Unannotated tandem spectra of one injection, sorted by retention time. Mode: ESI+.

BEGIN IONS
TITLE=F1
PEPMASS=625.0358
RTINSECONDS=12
622.0284 100
623.0318 36
540.0058 15
477.9881 6
558.0161 5
541.0080 4
475.9938 4
413.9757 3
393.9690 3
455.9877 3
415.9724 2
351.9623 2
331.9533 2
289.9420 1
478.9877 1
559.0151 1
353.9558 1
287.9479 1
291.9378 1
END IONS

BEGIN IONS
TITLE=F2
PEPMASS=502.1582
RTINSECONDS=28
120.0811 100
166.0866 54
81.0359 24
187.1420 11
149.0590 9
167.0896 9
121.0831 9
127.0526 8
147.1105 6
137.0475 6
225.0831 5
129.1049 5
150.0525 5
131.0482 5
175.1173 5
188.1480 4
208.0794 4
261.0802 4
338.1310 4
157.1351 4
216.1183 4
82.0389 4
END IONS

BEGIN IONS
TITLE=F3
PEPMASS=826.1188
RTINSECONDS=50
622.0284 100
188.0701 31
623.0316 13
205.0964 8
189.0735 4
146.0602 3
540.0057 2
624.0345 2
END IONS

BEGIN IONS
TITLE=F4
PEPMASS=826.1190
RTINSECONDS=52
622.0289 100
188.0700 33
623.0328 13
205.0966 8
189.0735 3
540.0064 2
624.0324 2
146.0597 2
END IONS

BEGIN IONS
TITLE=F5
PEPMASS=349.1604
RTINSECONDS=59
186.0766 100
331.1516 20
188.0892 19
214.0714 18
136.0764 15
187.0735 14
116.0678 12
184.0959 11
204.0821 11
158.0451 11
140.0331 10
168.0708 10
205.0929 9
130.1036 8
174.0759 8
100.0527 8
247.9314 8
156.0702 8
268.1321 8
292.9607 8
175.0856 8
229.0048 8
END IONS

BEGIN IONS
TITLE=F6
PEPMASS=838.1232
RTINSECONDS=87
622.0283 100
144.0805 20
217.0947 14
623.0369 13
215.1362 4
218.0997 4
145.0831 3
543.1409 2
624.0258 2
639.7009 2
219.0687 2
331.1214 2
574.0859 2
230.1594 2
526.0885 2
504.5298 2
596.0897 2
136.0616 2
622.1300 2
144.1291 2
468.1566 2
508.9654 2
END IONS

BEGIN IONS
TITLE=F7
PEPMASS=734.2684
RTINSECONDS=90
734.2687 100
622.0298 12
714.2892 9
492.0743 7
215.1352 7
418.0071 7
290.1300 6
580.0280 6
377.1754 6
343.1516 6
194.0758 6
477.0820 6
244.1785 6
234.1228 5
380.0263 5
644.0101 5
426.2094 5
470.1905 5
396.0943 5
168.0656 5
316.1140 5
328.9370 5
END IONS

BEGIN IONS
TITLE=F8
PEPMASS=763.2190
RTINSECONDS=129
763.2188 100
386.9649 7
761.2054 6
445.1748 6
136.0876 6
722.6345 6
602.1357 5
386.0912 5
458.0627 5
299.1395 5
273.1391 5
513.1722 5
499.1309 4
548.1561 4
647.1655 4
654.6666 4
523.1611 4
348.1444 4
407.0880 4
413.1057 4
663.2568 4
436.1915 4
END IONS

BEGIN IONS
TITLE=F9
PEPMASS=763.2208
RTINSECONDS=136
763.2196 100
152.0552 8
136.0645 6
216.0867 5
761.2391 5
149.0715 4
447.0546 4
178.0350 4
628.1246 3
253.0931 3
273.1432 3
648.1677 3
622.0320 3
473.5260 3
529.1094 3
448.2072 3
630.1433 3
353.0432 3
319.1778 3
129.0684 3
216.1094 3
188.0706 3
END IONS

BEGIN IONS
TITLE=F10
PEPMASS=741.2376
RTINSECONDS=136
741.2363 100
398.0835 27
713.2468 22
569.1569 19
541.1558 12
382.0753 12
512.1320 11
739.2424 10
338.0494 9
370.0880 8
276.1086 8
272.0971 8
570.1493 7
602.1498 7
334.1590 7
240.0418 7
604.2284 7
622.0316 7
651.9203 7
570.3004 7
505.1668 7
484.1385 6
END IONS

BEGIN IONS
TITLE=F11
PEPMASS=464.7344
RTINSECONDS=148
201.1225 100
244.1638 61
181.0986 23
355.1969 18
457.1947 16
156.1015 16
171.1116 15
226.1544 15
147.1132 13
231.0981 12
310.1370 12
328.1474 11
350.6782 11
203.1046 10
202.1261 9
184.0976 9
183.1132 8
136.0757 8
129.1017 8
199.1057 7
245.1650 7
141.1000 7
END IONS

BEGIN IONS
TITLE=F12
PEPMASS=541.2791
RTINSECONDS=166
187.1435 100
136.0763 34
258.1412 33
480.1684 20
257.1606 15
278.1122 15
142.1224 14
215.1386 12
157.0589 12
203.0658 11
200.1377 11
147.1079 11
129.1046 10
279.0995 9
233.0929 9
393.1341 9
171.1112 8
120.0829 8
213.1174 8
217.0814 7
185.0989 7
101.0771 7
END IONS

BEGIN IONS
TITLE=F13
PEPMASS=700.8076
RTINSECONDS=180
229.0932 100
376.1601 53
156.0753 52
539.2532 43
212.0662 38
184.0699 35
384.1923 34
120.0797 25
359.1391 21
284.1376 21
377.1618 19
355.1692 18
267.1082 18
110.0727 17
299.1224 17
360.1355 17
195.0386 16
185.0922 15
266.1222 15
201.0990 14
540.2522 14
331.1389 14
END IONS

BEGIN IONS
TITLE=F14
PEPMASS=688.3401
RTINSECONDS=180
249.1213 100
120.0791 68
550.2814 61
277.1187 53
221.1115 48
468.2844 43
550.7868 39
632.2864 39
211.1424 33
203.1010 31
187.1455 29
183.1494 28
244.0995 24
490.7552 21
250.1235 17
399.2230 15
440.2267 15
541.2209 15
412.1795 14
596.2781 14
339.2359 14
284.1259 13
END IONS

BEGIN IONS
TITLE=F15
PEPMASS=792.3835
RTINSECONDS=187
719.3512 100
719.8494 72
204.0869 49
390.2117 28
720.3567 25
187.1068 24
126.0557 24
204.1320 21
159.0928 21
212.1015 16
138.0578 15
489.2852 15
792.3940 15
377.1820 14
84.0819 14
746.4120 13
243.1348 12
536.2889 12
720.8566 12
617.8118 12
216.1342 11
378.1046 11
END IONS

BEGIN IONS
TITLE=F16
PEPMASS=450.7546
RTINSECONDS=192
180.1013 100
120.0797 22
159.1138 22
303.1700 18
258.1424 15
124.0753 13
211.1443 12
213.0869 10
189.0999 10
276.1533 9
136.0746 9
183.1485 9
187.1060 8
217.1341 8
201.1232 8
187.1413 7
129.1038 7
326.1670 7
86.1004 7
147.1125 7
190.1054 6
172.0736 6
END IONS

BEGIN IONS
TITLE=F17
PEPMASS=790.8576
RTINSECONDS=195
244.0921 100
216.0967 77
560.2999 30
199.0724 28
258.1441 23
181.0619 21
226.0850 21
659.3721 20
774.3972 19
388.2507 18
120.0802 18
391.1592 17
374.1350 16
245.0972 14
231.1116 14
318.0981 13
417.1629 13
185.0540 13
532.1812 11
775.4014 11
217.0990 11
275.1697 11
END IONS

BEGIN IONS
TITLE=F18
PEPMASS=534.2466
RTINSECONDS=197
183.1004 100
229.1552 46
213.1233 45
129.1016 42
120.0806 38
110.0707 33
215.0990 27
182.0999 26
408.2169 24
204.1342 21
267.1044 20
243.1277 18
212.1096 17
409.2153 17
136.0762 16
231.0615 15
184.1077 14
203.0662 14
143.1176 14
197.1238 14
234.1279 14
171.1151 13
END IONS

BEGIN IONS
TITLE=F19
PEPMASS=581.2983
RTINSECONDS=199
385.2184 100
120.0804 69
136.0751 28
223.1061 19
386.2219 18
265.1527 16
313.2350 15
253.1648 12
225.1724 11
276.1353 11
197.1258 11
159.0784 10
565.3108 10
173.1269 10
121.0846 10
187.0693 10
235.1090 9
231.1127 9
283.1566 9
110.0721 9
368.1886 8
86.0992 8
END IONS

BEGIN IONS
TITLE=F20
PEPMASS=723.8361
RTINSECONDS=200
658.2513 100
136.0747 88
217.1335 74
191.1025 68
435.2244 66
245.1286 62
630.2638 57
346.1741 57
676.3251 38
120.0793 32
379.2087 32
249.1215 31
629.2804 30
110.0708 29
555.2577 29
320.1620 29
173.0882 28
436.2258 28
609.2886 28
224.1096 27
242.1109 26
659.2681 26
END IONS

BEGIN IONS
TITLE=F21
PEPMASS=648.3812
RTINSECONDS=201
229.1526 100
129.1020 33
648.3890 28
284.1245 17
230.1548 12
226.1540 12
369.2090 12
136.0762 12
397.2047 12
84.0812 11
201.1225 9
613.2832 8
110.0724 7
297.1910 7
183.1487 6
583.3387 5
217.0794 5
143.1172 5
398.2167 5
285.1297 4
316.1597 4
187.0685 4
END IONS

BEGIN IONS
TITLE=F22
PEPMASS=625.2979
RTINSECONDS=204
622.0287 100
623.0311 28
540.0056 12
558.0151 5
477.9897 4
541.0083 3
393.9706 3
455.9882 2
475.9938 2
415.9721 2
331.9522 1
413.9762 1
187.1064 1
351.9612 1
559.0234 1
456.9847 1
478.9900 1
457.9801 1
END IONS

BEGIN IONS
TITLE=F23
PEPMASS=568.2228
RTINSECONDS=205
197.1179 100
198.1219 16
196.1115 13
136.0769 4
183.1043 3
233.1638 1
120.0805 1
182.0971 1
201.1244 1
147.1172 1
219.1248 1
181.0899 1
229.1188 1
END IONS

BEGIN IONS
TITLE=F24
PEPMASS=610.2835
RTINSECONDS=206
136.0760 100
327.1280 47
244.0928 32
216.0954 29
213.0867 28
110.0710 22
203.1222 19
570.2129 19
120.0815 17
159.0898 17
245.1846 17
102.0581 17
173.1285 17
228.1357 16
137.0790 15
358.1293 15
378.1915 15
312.1606 14
213.1221 14
199.1794 14
393.1418 13
130.0656 13
END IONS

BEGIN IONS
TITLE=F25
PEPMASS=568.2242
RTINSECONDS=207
197.1177 100
198.1213 16
196.1115 11
183.1010 5
159.0920 4
136.0749 3
120.0810 2
180.1029 2
275.1003 2
226.1156 2
110.0718 1
199.1771 1
182.0931 1
86.0989 1
129.1038 1
130.0665 1
155.0846 1
END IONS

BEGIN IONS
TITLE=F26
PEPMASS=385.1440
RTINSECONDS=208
180.1015 100
124.0760 13
181.1034 10
138.0904 4
170.0588 3
96.0786 3
303.1714 3
182.1144 3
125.0817 3
120.0773 2
129.1040 2
128.0707 2
223.1489 2
260.0526 2
159.0753 2
151.0875 2
256.1196 2
126.0880 2
202.0765 2
251.1494 2
278.1153 2
197.1157 2
END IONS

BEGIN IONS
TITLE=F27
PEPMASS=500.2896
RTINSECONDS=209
201.1227 100
229.1529 44
129.1019 36
316.1523 28
217.0841 27
183.1056 14
189.0862 13
156.1006 13
136.0743 12
230.1615 11
228.1703 9
229.1171 8
288.1513 7
166.0861 7
357.2451 7
171.0744 6
183.1472 6
215.1014 6
361.1570 6
173.1267 6
141.1037 6
145.0640 6
END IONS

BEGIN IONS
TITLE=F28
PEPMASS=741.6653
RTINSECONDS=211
136.0754 100
265.1173 90
293.1119 88
185.1644 61
342.1293 41
213.0861 30
213.1593 17
86.0982 17
266.1206 12
294.1166 10
455.2147 10
137.0789 10
202.0847 10
120.0816 8
185.0915 8
186.1687 8
247.1075 6
583.2676 6
376.1571 6
261.1215 6
314.1342 6
245.0747 5
END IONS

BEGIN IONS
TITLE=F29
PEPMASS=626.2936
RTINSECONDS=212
623.0311 100
624.0294 37
541.0117 16
136.0749 14
215.1409 11
183.1031 10
263.1362 9
120.0804 6
542.0137 4
622.0296 4
223.1530 4
110.0720 4
479.0017 4
476.9983 4
197.1193 4
264.1407 4
169.1359 4
559.0187 3
477.9854 3
233.0942 3
287.9456 3
229.1526 3
END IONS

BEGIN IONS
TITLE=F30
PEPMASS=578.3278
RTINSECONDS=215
211.1335 100
210.1261 29
233.1672 11
215.1380 10
136.0767 10
110.0727 8
173.1305 8
282.1862 8
201.1214 7
229.1545 7
183.1030 7
171.1108 7
235.1490 7
234.1194 7
259.0958 6
180.0970 6
261.1542 6
116.0689 6
357.1420 6
340.2019 6
355.1304 6
199.1802 6
END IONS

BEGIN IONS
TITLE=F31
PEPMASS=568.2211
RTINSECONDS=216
197.1177 100
198.1219 12
196.1116 11
182.0938 1
END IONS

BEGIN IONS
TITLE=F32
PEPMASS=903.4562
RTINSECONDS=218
903.4532 100
689.3205 96
215.1390 86
671.3152 70
316.1859 57
570.2681 45
159.0899 37
388.1601 36
560.2850 36
690.3264 35
588.2756 29
331.1386 27
457.1859 27
661.3232 25
653.2969 22
475.1928 20
672.3190 20
542.2708 19
571.2680 18
359.1931 18
558.2249 16
244.1118 15
END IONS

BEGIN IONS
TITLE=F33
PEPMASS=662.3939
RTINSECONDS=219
215.1387 100
233.1636 60
261.1595 58
302.1702 34
120.0805 18
185.0910 16
447.2592 13
216.1425 12
187.1084 12
360.2267 11
234.1671 11
157.0966 10
303.1721 10
262.1613 8
300.1918 6
448.2617 5
86.0970 3
429.2470 3
361.2314 3
284.1573 3
662.3885 3
235.1080 2
END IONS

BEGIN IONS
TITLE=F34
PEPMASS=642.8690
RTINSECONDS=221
295.1393 100
212.1027 75
312.1915 47
195.0756 43
187.1443 36
408.2232 35
272.1719 32
255.1472 32
136.0753 31
279.0990 30
183.1483 29
296.1306 27
199.1073 27
294.1783 26
313.1523 24
348.7238 22
278.1126 21
211.1414 21
181.0946 21
313.1956 21
184.1076 21
486.3001 19
END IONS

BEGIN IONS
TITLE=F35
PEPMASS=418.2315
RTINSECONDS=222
294.1556 100
159.0904 53
143.1168 49
205.0955 36
249.1568 35
418.2314 33
193.0995 32
130.0671 27
188.0715 27
227.1168 25
86.0972 24
170.0661 20
188.0915 19
167.0704 17
258.1569 17
321.1764 16
171.1127 16
110.0708 16
144.1225 16
120.0790 16
213.1625 16
166.0881 15
END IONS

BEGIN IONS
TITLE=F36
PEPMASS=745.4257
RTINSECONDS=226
276.1335 100
389.2179 82
187.1054 80
244.1243 47
248.1393 43
371.2147 35
390.2188 27
745.4294 27
437.2083 26
727.4090 23
357.2097 21
258.1198 19
211.1345 18
502.2973 17
277.1290 16
136.0751 16
484.2951 16
249.1376 16
171.1131 15
214.1186 15
230.1174 15
559.3153 15
END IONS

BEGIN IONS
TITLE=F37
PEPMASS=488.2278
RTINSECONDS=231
183.1020 100
184.1050 13
182.0954 10
END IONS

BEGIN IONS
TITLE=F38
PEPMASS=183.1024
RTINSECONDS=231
183.1007 100
181.0875 57
166.0745 53
165.0705 28
167.0775 26
168.0763 24
164.0608 16
154.0763 16
180.0807 15
143.0729 10
153.0710 8
93.0575 8
147.0263 7
116.0860 7
139.0636 7
104.0792 6
135.0151 6
144.0804 6
115.0539 6
181.1229 5
110.0343 5
152.0643 5
END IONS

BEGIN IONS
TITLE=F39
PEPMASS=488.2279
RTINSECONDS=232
183.1022 100
184.1057 13
182.0959 11
199.0984 2
181.0874 1
END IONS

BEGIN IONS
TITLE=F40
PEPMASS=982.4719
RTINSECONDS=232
473.2228 100
797.4067 48
356.1431 41
227.1045 37
474.2275 30
798.4071 24
229.1171 17
298.1411 16
500.2690 16
199.1080 16
694.3222 14
455.2134 12
387.1831 11
668.3650 9
684.3177 9
169.0976 9
261.1206 9
666.3207 8
475.2306 8
413.1630 7
411.2229 7
395.1990 7
END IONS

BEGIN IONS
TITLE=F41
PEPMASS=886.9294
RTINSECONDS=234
136.0757 100
231.1684 80
296.1227 79
886.9297 65
314.1332 50
707.3645 46
227.1010 44
763.3400 33
681.3046 31
249.1569 29
828.3889 29
251.1045 28
762.8353 26
437.2286 24
199.1054 22
772.3470 22
681.8143 22
866.3787 21
771.8389 19
708.3643 19
383.1532 18
110.0715 17
END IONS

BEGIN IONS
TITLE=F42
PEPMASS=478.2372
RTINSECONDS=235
197.1165 100
159.0907 76
211.1341 44
120.0803 36
198.1180 19
340.1960 18
315.1252 18
180.0806 15
183.1078 15
233.1620 15
199.1132 14
201.1267 14
130.0663 13
223.1496 13
322.1725 12
142.0701 12
293.2083 12
287.1410 11
156.0768 11
266.1094 11
297.1212 10
371.2208 10
END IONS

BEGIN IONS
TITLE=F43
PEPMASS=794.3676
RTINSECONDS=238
173.0919 100
423.2020 22
308.1673 18
136.0764 17
304.1255 17
718.3376 17
120.0834 17
195.0896 16
570.2754 15
717.3348 15
129.1043 14
243.1328 11
169.0590 11
542.2637 10
521.3376 10
520.3284 10
263.0562 10
288.1584 9
200.1454 9
359.1508 9
702.2907 9
229.1201 9
END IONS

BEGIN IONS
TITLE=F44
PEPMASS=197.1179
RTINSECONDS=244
197.1185 100
182.0924 57
155.0817 44
181.0875 28
195.1048 16
166.0839 13
153.0642 9
154.0700 9
167.0829 8
157.0878 7
180.1058 7
107.0590 6
183.1013 5
143.0751 5
108.0471 5
195.0032 4
152.0685 4
156.1044 4
END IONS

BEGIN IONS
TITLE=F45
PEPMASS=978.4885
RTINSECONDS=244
805.4203 100
806.4218 40
692.3319 26
807.4288 16
777.4243 14
425.1725 14
527.2835 14
482.1949 13
110.0722 10
219.1318 10
416.2098 10
826.3782 8
693.3348 8
329.1804 7
505.1978 7
317.1437 7
978.4822 7
787.3633 6
787.3931 6
622.2872 6
216.0971 6
86.0987 6
END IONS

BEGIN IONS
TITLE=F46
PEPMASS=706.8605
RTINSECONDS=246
136.0753 100
405.1747 31
649.3522 30
242.1150 29
465.2330 25
237.1224 25
387.1658 23
377.1808 22
366.1684 22
300.1390 22
245.1873 21
244.1626 20
201.1210 20
518.2615 19
265.1153 16
120.0816 16
650.3574 15
490.2693 15
155.0837 13
313.1434 13
180.1000 13
224.1083 13
END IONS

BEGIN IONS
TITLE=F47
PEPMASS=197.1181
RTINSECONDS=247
197.1187 100
182.0948 76
155.0828 56
181.0862 33
154.0740 18
156.0874 16
195.1029 13
153.0658 10
168.0865 10
167.0832 7
166.0746 7
180.0748 7
108.0560 6
129.0701 5
183.0923 5
108.0841 5
96.0570 5
194.0937 4
151.0466 4
181.9766 4
152.0626 3
150.9783 3
END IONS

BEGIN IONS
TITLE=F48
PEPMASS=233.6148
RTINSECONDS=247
183.1022 100
166.0762 23
182.0953 19
199.0707 13
184.1073 11
181.0873 9
167.0710 6
197.1167 6
165.0662 4
198.0678 4
185.1074 4
102.0480 4
168.0775 3
180.0796 3
130.0730 3
195.1025 3
81.0726 3
116.0486 2
173.0904 2
196.1177 2
142.0756 2
156.0916 2
END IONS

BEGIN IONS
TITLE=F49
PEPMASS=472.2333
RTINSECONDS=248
183.1022 100
184.1055 14
182.0959 13
END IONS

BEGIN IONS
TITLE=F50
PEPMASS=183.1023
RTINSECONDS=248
183.1024 100
181.0866 74
166.0764 63
180.0799 27
167.0747 26
168.0817 18
165.0692 14
169.0619 6
144.0793 5
141.0628 5
154.0744 5
130.0732 4
153.0654 4
116.0563 4
143.0743 4
140.0597 4
164.0560 3
156.0903 3
168.0557 3
129.0706 3
115.0545 3
142.0745 3
END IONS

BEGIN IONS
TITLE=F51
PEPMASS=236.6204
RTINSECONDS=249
183.1025 100
166.0754 38
199.0743 25
184.1085 23
182.0957 17
165.0691 8
167.0798 7
198.0653 7
181.0860 6
146.0602 5
162.0548 4
131.0718 4
168.0804 3
185.1111 3
164.0663 3
200.0760 3
184.0807 3
169.0878 3
118.0628 2
153.0673 2
156.0410 2
143.0721 2
END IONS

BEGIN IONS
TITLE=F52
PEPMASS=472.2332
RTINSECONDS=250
183.1021 100
182.0959 14
184.1057 12
END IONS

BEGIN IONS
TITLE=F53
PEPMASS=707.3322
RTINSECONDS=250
159.0927 100
613.3649 99
385.2562 91
500.2807 89
284.1411 55
501.2815 52
229.1511 52
377.2168 51
187.1414 49
120.0794 44
130.0668 38
180.0974 36
256.1409 32
286.1476 31
386.2561 31
183.1011 30
201.1256 29
614.3729 28
385.2131 28
420.7344 26
272.1422 26
255.1056 26
END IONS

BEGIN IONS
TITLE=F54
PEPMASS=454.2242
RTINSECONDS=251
183.1043 100
184.1060 24
159.0907 21
139.0495 21
369.1941 19
126.0934 17
177.0513 17
250.1071 17
279.1728 16
165.0689 15
334.1685 15
149.0961 15
301.1552 14
351.1829 14
213.1637 13
436.1793 13
197.1227 12
141.1030 12
345.1358 12
203.1178 12
235.1362 12
314.1337 12
END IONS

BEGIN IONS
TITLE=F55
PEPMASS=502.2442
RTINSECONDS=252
197.1181 100
198.1203 15
213.1124 14
272.1282 14
196.1118 10
190.0514 3
214.1161 2
273.1314 2
249.0733 2
290.1385 2
212.1072 2
183.1034 2
177.0765 1
114.0564 1
182.0946 1
END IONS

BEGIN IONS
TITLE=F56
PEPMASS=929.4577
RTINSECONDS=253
261.1591 100
245.1856 73
374.2430 65
136.0753 58
292.1266 49
233.1629 33
618.2485 32
214.1522 28
120.0802 28
327.1276 26
490.1904 25
863.4141 25
507.2153 22
199.1782 20
355.2323 19
537.3126 18
197.1261 17
806.8657 17
798.3651 17
244.0884 16
862.4335 16
508.1990 16
END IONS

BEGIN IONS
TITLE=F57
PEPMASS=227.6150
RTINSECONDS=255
183.1014 100
166.0763 35
184.1068 17
199.0726 17
172.0399 14
181.0892 12
180.0803 11
182.0936 10
116.0494 9
167.0823 8
165.0719 7
168.0764 6
198.0706 5
99.0859 5
185.1096 5
149.0660 5
144.0448 4
92.0553 4
158.0896 4
146.0649 4
178.0867 4
158.0668 4
END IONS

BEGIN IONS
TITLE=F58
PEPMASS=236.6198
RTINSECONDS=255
183.1022 100
184.1068 19
182.0950 18
166.0753 18
199.0742 13
172.0382 9
181.0870 8
167.0800 8
144.0436 5
165.0697 4
116.0503 4
168.0822 4
92.0552 3
146.0596 3
200.0740 3
185.1097 2
180.0796 2
198.0667 2
174.0563 2
170.0939 2
163.0613 2
156.0849 2
END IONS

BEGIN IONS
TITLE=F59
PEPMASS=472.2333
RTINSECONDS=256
183.1020 100
184.1053 13
182.0957 12
END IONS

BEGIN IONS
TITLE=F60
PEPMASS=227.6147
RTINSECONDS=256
183.1024 100
166.0775 18
182.0955 18
116.0495 17
184.1049 13
180.0821 9
165.0686 6
199.0725 5
130.0638 4
167.0717 4
82.0379 4
146.0555 4
174.0552 4
111.0723 4
172.0411 4
200.0719 4
107.0888 4
188.0295 4
120.0449 3
163.0672 3
197.0583 3
141.0580 3
END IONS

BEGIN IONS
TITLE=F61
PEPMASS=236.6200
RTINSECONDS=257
183.1021 100
166.0748 28
184.1060 24
182.0956 20
199.0732 12
172.0395 7
167.0807 7
92.0570 6
144.0422 6
165.0692 6
181.0858 5
116.0482 5
146.0601 4
169.0871 4
129.0558 4
81.0704 3
180.0813 3
168.0773 3
131.0744 3
128.0483 3
174.0600 3
157.0844 2
END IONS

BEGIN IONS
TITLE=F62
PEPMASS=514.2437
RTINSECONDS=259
211.1333 100
212.1361 11
210.1299 11
211.0978 9
197.1190 7
512.3365 6
227.1271 5
183.1018 3
212.1013 2
196.1106 2
210.0938 2
198.1208 2
253.1174 1
185.1629 1
130.0769 1
357.1483 1
213.1403 1
184.0911 1
120.0819 1
514.2457 1
END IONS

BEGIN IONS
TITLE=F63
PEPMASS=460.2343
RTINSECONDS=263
197.1179 100
183.1022 18
196.1116 14
198.1214 14
211.0974 7
182.0958 5
211.1339 3
184.1077 3
369.0959 2
174.1130 1
212.0977 1
END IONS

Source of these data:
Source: Mus musculus
Instrument: impact
Sample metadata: health: healthy; method: C18 RP-UHPLC, Bruker Maxis Impact, positive ESI; material: caecum tissue; extract: methanol-water (1:1)
Title: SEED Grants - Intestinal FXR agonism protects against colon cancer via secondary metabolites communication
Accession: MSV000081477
